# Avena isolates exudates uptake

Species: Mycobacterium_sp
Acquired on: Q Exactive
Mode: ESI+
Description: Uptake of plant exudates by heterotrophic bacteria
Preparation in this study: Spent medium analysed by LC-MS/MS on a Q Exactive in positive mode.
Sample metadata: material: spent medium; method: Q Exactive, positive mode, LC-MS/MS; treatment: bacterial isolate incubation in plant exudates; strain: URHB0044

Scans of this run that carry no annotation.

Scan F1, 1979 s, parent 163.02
Ion m/z	I
163.0189	999
105.0343	338
139.0188	153
121.0082	37
136.9506	34
79.8795	30
61.9266	27
71.9534	26
51.0172	24

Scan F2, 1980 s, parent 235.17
Ion m/z	I
235.1702	999
128.9537	131
144.9935	95
179.1072	82
57.0712	17
98.1157	16
139.9222	16
95.9226	13

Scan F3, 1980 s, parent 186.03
Ion m/z	I
163.0188	999
181.0294	974
88.0225	264
121.0085	42
83.0866	38
182.0325	19
139.0184	19
130.9390	19
164.0224	18
105.0488	13

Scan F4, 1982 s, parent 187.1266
Ion m/z	I
187.1271	999
88.0225	980
163.0189	390
181.0294	307
83.0864	163
164.0224	87
130.9391	65
182.0329	35
142.0693	34
105.0489	31

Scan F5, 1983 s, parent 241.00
Ion m/z	I
213.9937	999
232.0040	756
223.9791	638
212.8894	104
144.8243	87
93.1103	80
199.2418	76
72.0456	72
70.0596	63

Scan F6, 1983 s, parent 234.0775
Ion m/z	I
234.0773	999
144.9935	878
128.9546	321
112.0741	197
179.1082	65
149.0601	56
205.1216	47
88.0222	38
57.0056	32
65.0211	31

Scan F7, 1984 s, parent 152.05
Ion m/z	I
152.0479	999
59.0741	184
58.0663	162
118.0484	9
69.9881	8
80.9048	7

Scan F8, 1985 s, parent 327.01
Ion m/z	I
98.9850	999
174.9930	488
251.0008	215
121.8646	28
279.9178	26
315.0212	26
237.7491	24
88.0763	21

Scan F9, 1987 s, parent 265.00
Ion m/z	I
241.9884	999
223.9776	411
256.0044	330
233.8191	17
79.8730	12

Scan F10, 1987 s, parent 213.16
Ion m/z	I
213.1606	999
88.0766	713
87.9723	65

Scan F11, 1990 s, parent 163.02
Ion m/z	I
163.0187	999
105.0344	415
139.0185	51
136.9501	46
121.0086	45

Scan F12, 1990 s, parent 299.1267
Ion m/z	I
187.0020	999
130.9391	384
243.0642	188
153.0137	85
162.1309	37
68.0080	36

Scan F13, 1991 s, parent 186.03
Ion m/z	I
181.0294	999
163.0188	938
88.0225	252
139.0186	46
130.9390	23
128.9541	22
83.0867	21
145.0081	20
121.0082	19
164.0222	18

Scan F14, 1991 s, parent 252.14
Ion m/z	I
98.9851	999
104.1079	514
241.9886	272
176.9907	67
59.0503	49
223.9776	48
154.1711	41
117.0919	39
130.8431	35
58.9908	30

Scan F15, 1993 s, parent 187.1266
Ion m/z	I
88.0225	999
187.1271	983
163.0191	413
181.0295	311
83.0865	145
130.9389	80
182.0328	72
142.0694	58
128.9540	28
164.0229	27

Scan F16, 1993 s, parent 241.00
Ion m/z	I
213.9935	999
232.0040	596
223.9781	324
140.1694	78
232.8579	77
103.0762	73
68.0753	63

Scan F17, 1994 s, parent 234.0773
Ion m/z	I
234.0773	999
144.9935	948
128.9539	295
112.0743	211
149.0604	65
88.0227	52
179.1078	44
166.0043	43
227.8857	42

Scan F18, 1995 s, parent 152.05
Ion m/z	I
152.0479	999
59.0741	200
58.0663	114
89.0603	10
79.9545	9
62.0232	7
51.9946	7

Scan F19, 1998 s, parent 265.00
Ion m/z	I
241.9884	999
223.9777	397
256.0037	292
255.9784	27
237.9958	15
251.9858	15
121.9454	14
81.0059	14
113.0887	13
59.0652	11

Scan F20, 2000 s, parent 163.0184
Ion m/z	I
163.0188	999
105.0343	331
139.0189	57
121.0084	47
136.9505	46
64.9018	34
127.8383	31

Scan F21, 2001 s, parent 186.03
Ion m/z	I
163.0188	999
181.0294	943
88.0225	285
139.0188	41
130.9395	34
83.0864	22
121.0082	17
182.0333	16
128.9545	15

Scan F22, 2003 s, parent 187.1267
Ion m/z	I
88.0225	999
187.1271	959
163.0190	395
181.0296	395
83.0865	135
164.0225	71
130.9393	69
182.0329	35
128.9542	30
105.0490	27

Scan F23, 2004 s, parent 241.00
Ion m/z	I
213.9932	999
232.0038	685
223.9775	426
221.9871	91
202.9573	87
67.9225	84
91.9540	80
118.9975	71

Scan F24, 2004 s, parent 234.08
Ion m/z	I
234.0773	999
144.9936	731
128.9542	246
112.0741	222
205.1233	61
149.0603	49
203.0074	47
116.1524	45
88.0223	43
107.1006	41

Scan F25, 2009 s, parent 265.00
Ion m/z	I
241.9885	999
223.9780	413
256.0042	338
196.9670	17
223.9993	15
95.8631	14

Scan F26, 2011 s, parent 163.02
Ion m/z	I
163.0188	999
105.0344	339
139.0185	80
136.9504	53
121.0087	46
72.9022	34

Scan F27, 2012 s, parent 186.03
Ion m/z	I
181.0296	999
163.0189	919
88.0225	255
139.0186	44
121.0085	22
83.0864	22
130.9392	17
164.0226	14
182.0334	13
114.9618	11

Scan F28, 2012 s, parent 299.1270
Ion m/z	I
187.0019	999
130.9392	429
153.0141	135
243.0646	64
82.9342	34
212.8795	32
265.3191	31

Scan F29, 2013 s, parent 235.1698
Ion m/z	I
235.1702	999
128.9542	138
179.1075	90
144.9938	41
57.0710	21
51.9685	16

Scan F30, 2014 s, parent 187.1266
Ion m/z	I
187.1271	999
88.0226	986
163.0188	382
181.0295	342
83.0866	165
182.0326	71
142.0693	38
130.9393	35
164.0219	31
105.0490	20

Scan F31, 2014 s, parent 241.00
Ion m/z	I
213.9935	999
232.0044	654
223.9784	613
61.0461	95

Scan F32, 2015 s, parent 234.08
Ion m/z	I
144.9933	999
234.0768	891
128.9543	357
112.0740	146
149.0603	77
159.1077	61
114.8671	59
67.1008	58
89.0211	58
66.9567	54

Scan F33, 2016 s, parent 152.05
Ion m/z	I
152.0479	999
59.0741	177
58.0662	133
107.0859	10

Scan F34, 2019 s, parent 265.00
Ion m/z	I
241.9886	999
223.9776	430
256.0042	279
196.9674	33
93.1246	21
212.8646	17
110.8851	15

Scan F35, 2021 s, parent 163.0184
Ion m/z	I
163.0190	999
105.0341	313
139.0189	139

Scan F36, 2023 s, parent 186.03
Ion m/z	I
163.0188	999
181.0294	927
88.0226	240
83.0867	41
182.0329	23
121.0084	21
139.0187	18
145.0081	17
164.0218	17
130.9391	16

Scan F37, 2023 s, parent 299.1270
Ion m/z	I
187.0020	999
130.9392	528
243.0650	133
153.0141	71
72.0324	37
202.9457	34
105.8685	34
155.1185	32
90.9453	31

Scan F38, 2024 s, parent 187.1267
Ion m/z	I
187.1271	999
88.0225	891
163.0190	364
181.0296	335
83.0866	156
130.9391	81
182.0324	72
164.0224	54
142.0689	33
105.0489	25

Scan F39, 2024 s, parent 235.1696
Ion m/z	I
235.1703	999
128.9539	124
179.1079	59
144.9938	30
57.0711	20
163.7935	17
91.0046	15
69.9520	14
50.9591	13

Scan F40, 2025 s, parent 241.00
Ion m/z	I
213.9937	999
232.0041	525
223.9778	431
131.9314	92
108.0410	80
72.0171	75

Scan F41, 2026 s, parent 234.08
Ion m/z	I
234.0769	999
144.9936	772
128.9541	457
112.0743	135
149.0598	101
212.8769	89
205.1227	85
168.2010	75
88.0228	72

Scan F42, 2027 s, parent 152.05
Ion m/z	I
152.0480	999
59.0742	173
58.0663	146
107.0866	10
85.1203	10
71.0397	9
58.9697	8

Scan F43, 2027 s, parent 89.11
Ion m/z	I
70.0662	999
72.0819	820
72.0455	745
71.0696	42

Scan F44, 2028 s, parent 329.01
Ion m/z	I
98.9852	999
174.9930	383
176.9902	164
252.9983	133
114.1330	29
212.8777	27
130.1265	26
111.8850	24
90.9405	23

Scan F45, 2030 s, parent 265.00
Ion m/z	I
241.9885	999
223.9778	525
256.0042	306
246.8049	26
177.9171	21

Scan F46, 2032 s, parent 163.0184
Ion m/z	I
163.0189	999
105.0344	257
139.0196	118
100.0016	33
89.0603	32
153.8910	31
74.8775	27
96.9909	25

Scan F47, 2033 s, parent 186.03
Ion m/z	I
163.0189	999
181.0295	982
88.0225	310
139.0189	48
164.0226	22
182.0331	20
121.0085	15
130.9399	14
83.0865	13

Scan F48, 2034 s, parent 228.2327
Ion m/z	I
228.2331	999
83.0866	151
114.9621	34
128.9545	31
189.9850	29
207.2556	29
86.8909	28
171.0732	27
181.9044	26

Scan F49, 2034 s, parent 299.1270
Ion m/z	I
187.0020	999
130.9393	362
243.0651	170
153.0140	70
57.0712	45
101.9788	39
282.6949	39
276.9382	38
99.9985	36
67.0240	33

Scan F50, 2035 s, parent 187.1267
Ion m/z	I
187.1272	999
88.0226	966
163.0187	397
181.0298	325
83.0866	162
182.0331	63
164.0221	55
130.9395	53
105.0489	32
142.0697	27

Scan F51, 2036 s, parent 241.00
Ion m/z	I
213.9937	999
232.0047	900
223.9776	646
106.8651	135

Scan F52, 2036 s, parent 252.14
Ion m/z	I
98.9852	999
104.1079	544
241.9879	363
223.9775	74
174.9935	70
132.1022	52
173.1041	43
230.9655	43
69.0350	42
74.9260	36

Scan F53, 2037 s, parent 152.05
Ion m/z	I
152.0479	999
59.0741	156
58.0663	137
126.9892	10
96.8772	10
140.8478	9

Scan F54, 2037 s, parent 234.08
Ion m/z	I
234.0771	999
144.9939	971
128.9546	595
205.1234	136
149.0609	113
112.0740	106
106.9277	90
88.0232	89
53.9832	65
51.0030	64

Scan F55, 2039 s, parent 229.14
Ion m/z	I
83.0867	999
111.0451	497
129.0553	428
147.0662	321
55.0554	288
212.8725	255
229.1388	220

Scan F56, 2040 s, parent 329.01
Ion m/z	I
98.9851	999
174.9931	351
176.9900	193
252.9976	116
250.9998	62
302.2683	32
205.1433	31
156.0298	28
60.9657	21

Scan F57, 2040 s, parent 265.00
Ion m/z	I
241.9885	999
223.9776	393
256.0038	308
196.9676	21
235.0022	18

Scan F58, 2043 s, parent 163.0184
Ion m/z	I
163.0191	999
105.0343	251
139.0189	138
121.0083	48
136.1246	29

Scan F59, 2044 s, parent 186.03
Ion m/z	I
181.0295	999
163.0189	998
88.0226	280
182.0331	44
139.0188	26
83.0865	23
130.9392	22
121.0085	21
164.0223	17
145.0090	12

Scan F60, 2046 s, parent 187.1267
Ion m/z	I
187.1272	999
88.0226	975
163.0187	355
181.0296	285
83.0868	132
130.9392	79
182.0333	60
164.0225	58
105.0488	57
128.9541	29

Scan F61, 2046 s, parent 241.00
Ion m/z	I
213.9935	999
232.0042	620
223.9783	540
134.9923	109
109.9727	97

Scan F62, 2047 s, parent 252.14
Ion m/z	I
98.9851	999
104.1078	642
241.9885	276
223.9776	85
174.9930	79
116.8397	52
69.0348	47

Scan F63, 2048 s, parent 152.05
Ion m/z	I
152.0479	999
59.0741	147
58.0663	119
105.9293	9
120.9858	9
96.9419	8

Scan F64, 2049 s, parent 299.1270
Ion m/z	I
187.0020	999
130.9389	477
243.0652	166
153.0136	48
57.0713	44
174.7885	40
84.0630	38

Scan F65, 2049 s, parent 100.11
Ion m/z	I
83.0865	999
56.9660	502
55.0553	415
71.9530	378
100.1130	310
59.0615	128
58.0300	75
56.0507	62
91.9262	62

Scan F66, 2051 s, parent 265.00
Ion m/z	I
241.9885	999
223.9776	431
256.0044	271
242.0122	39
176.1051	22
78.9621	15

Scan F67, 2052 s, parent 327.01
Ion m/z	I
98.9851	999
174.9928	538
251.0012	161
225.0967	31
161.1697	28
193.8967	26
269.7678	25
212.8823	24
149.9335	24
171.9784	24

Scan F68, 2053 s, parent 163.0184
Ion m/z	I
163.0188	999
105.0342	295
139.0189	175
121.0084	78
136.9509	53
160.8324	33
73.0919	29

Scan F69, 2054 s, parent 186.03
Ion m/z	I
163.0188	999
181.0294	909
88.0225	254
121.0081	36
139.0190	20
83.0868	17
145.0086	16
182.0327	15
130.9393	14

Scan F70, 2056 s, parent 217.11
Ion m/z	I
217.1075	999
155.0709	721
173.0815	683
111.0451	335
130.0329	62

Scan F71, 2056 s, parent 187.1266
Ion m/z	I
88.0225	999
187.1271	955
181.0295	368
163.0188	368
83.0866	142
182.0327	78
142.0694	71
164.0220	36
128.9541	29
130.9394	29

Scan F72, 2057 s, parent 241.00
Ion m/z	I
213.9934	999
232.0043	680
223.9780	491
212.8781	146
227.0940	127
224.9801	106
82.9695	101
144.8635	98
66.0143	84

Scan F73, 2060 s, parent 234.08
Ion m/z	I
234.0763	999
144.9939	997
128.9546	955
205.1242	206
149.0606	189
179.1069	162
108.9955	113
53.0490	106

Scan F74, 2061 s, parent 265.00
Ion m/z	I
241.9884	999
223.9778	362
256.0043	345
241.9637	38
251.9822	22
223.1893	20
69.9795	16

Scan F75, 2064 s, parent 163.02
Ion m/z	I
163.0189	999
105.0341	310
139.0186	195
121.0085	78
139.0291	34

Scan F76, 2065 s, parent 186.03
Ion m/z	I
163.0187	999
181.0294	981
88.0224	271
139.0188	43
130.9393	24
145.0077	23
83.0865	20
121.0083	19
182.0321	11
154.0943	11

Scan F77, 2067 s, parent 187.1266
Ion m/z	I
187.1271	999
88.0225	925
181.0293	365
163.0188	358
83.0864	132
130.9392	59
182.0330	58
164.0219	35
105.0491	30
55.0552	22

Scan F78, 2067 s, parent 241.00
Ion m/z	I
213.9934	999
232.0034	699
223.9781	605
95.8957	113
176.9362	92

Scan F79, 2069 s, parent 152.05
Ion m/z	I
152.0479	999
59.0741	190
58.0663	142

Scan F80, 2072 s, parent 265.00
Ion m/z	I
241.9887	999
223.9782	348
256.0042	318
246.8810	28
60.9774	22
70.9387	21

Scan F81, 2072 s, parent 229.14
Ion m/z	I
83.0867	999
55.0554	427
129.0555	413
147.0657	341
111.0454	317
225.2775	283

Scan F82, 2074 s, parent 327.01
Ion m/z	I
98.9851	999
174.9930	567
251.0013	247
201.1828	31
190.8085	27
277.7269	25

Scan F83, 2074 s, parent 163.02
Ion m/z	I
163.0189	999
105.0344	277
139.0188	129
136.9503	49
121.0086	41

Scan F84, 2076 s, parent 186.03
Ion m/z	I
163.0190	999
181.0295	999
88.0225	289
130.9389	30
83.0865	26
182.0334	25
139.0187	21
142.0695	19
105.0496	16
164.0224	15

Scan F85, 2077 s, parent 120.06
Ion m/z	I
120.0565	999
65.0397	28
77.9068	23
69.0937	20

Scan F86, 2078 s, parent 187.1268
Ion m/z	I
187.1272	999
88.0226	939
163.0190	308
181.0295	290
83.0866	139
130.9388	64
164.0225	61
142.0692	53
182.0334	33
105.0493	29

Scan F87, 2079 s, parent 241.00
Ion m/z	I
232.0039	999
213.9941	945
223.9761	456
172.0964	147
56.0796	138

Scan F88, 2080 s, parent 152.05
Ion m/z	I
152.0480	999
59.0741	151
58.0663	147
65.9762	8
66.9328	8
50.9535	7

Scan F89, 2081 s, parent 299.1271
Ion m/z	I
187.0020	999
130.9391	431
243.0645	141
153.0139	57
57.0711	52
70.9881	31
69.8987	29
53.0472	28

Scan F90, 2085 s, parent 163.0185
Ion m/z	I
163.0190	999
105.0345	247
139.0191	139
121.0087	55
121.0895	34
136.9498	33
97.0083	31

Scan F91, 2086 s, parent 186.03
Ion m/z	I
163.0189	999
181.0296	945
88.0225	324
83.0865	25
139.0184	24
121.0085	22
145.0095	19
164.0224	17
130.9392	17
89.9598	11

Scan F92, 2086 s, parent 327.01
Ion m/z	I
98.9851	999
174.9929	408
251.0007	112
230.9998	29
304.8809	27
209.1067	23

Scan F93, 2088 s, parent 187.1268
Ion m/z	I
88.0226	999
187.1272	993
181.0295	306
163.0189	293
83.0866	147
164.0223	56
105.0490	55
182.0333	32
142.0691	28
130.9397	23

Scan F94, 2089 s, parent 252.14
Ion m/z	I
98.9851	999
104.1079	580
241.9888	264
223.9775	97
174.9933	64
69.0348	52
132.1024	48

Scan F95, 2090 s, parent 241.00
Ion m/z	I
213.9935	999
232.0038	737
223.9781	731
232.2733	140
54.0084	114

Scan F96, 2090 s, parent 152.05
Ion m/z	I
152.0480	999
58.0663	145
59.0741	131
81.0551	9
54.0815	7

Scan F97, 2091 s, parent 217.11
Ion m/z	I
217.1078	999
173.0817	531
155.0708	374
111.0449	306
130.0329	81
199.0968	64
146.1754	49
200.1027	49
77.0884	45

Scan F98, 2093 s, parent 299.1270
Ion m/z	I
187.0019	999
130.9389	379
243.0647	143
153.0144	71
295.0874	39
57.0711	31
86.9990	29
61.9122	28

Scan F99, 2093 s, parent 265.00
Ion m/z	I
241.9885	999
223.9779	375
256.0039	241
120.1602	27
86.0183	26
130.0798	23

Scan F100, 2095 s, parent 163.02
Ion m/z	I
163.0188	999
105.0343	201
139.0189	124
107.0859	30
56.9346	26
56.9584	25
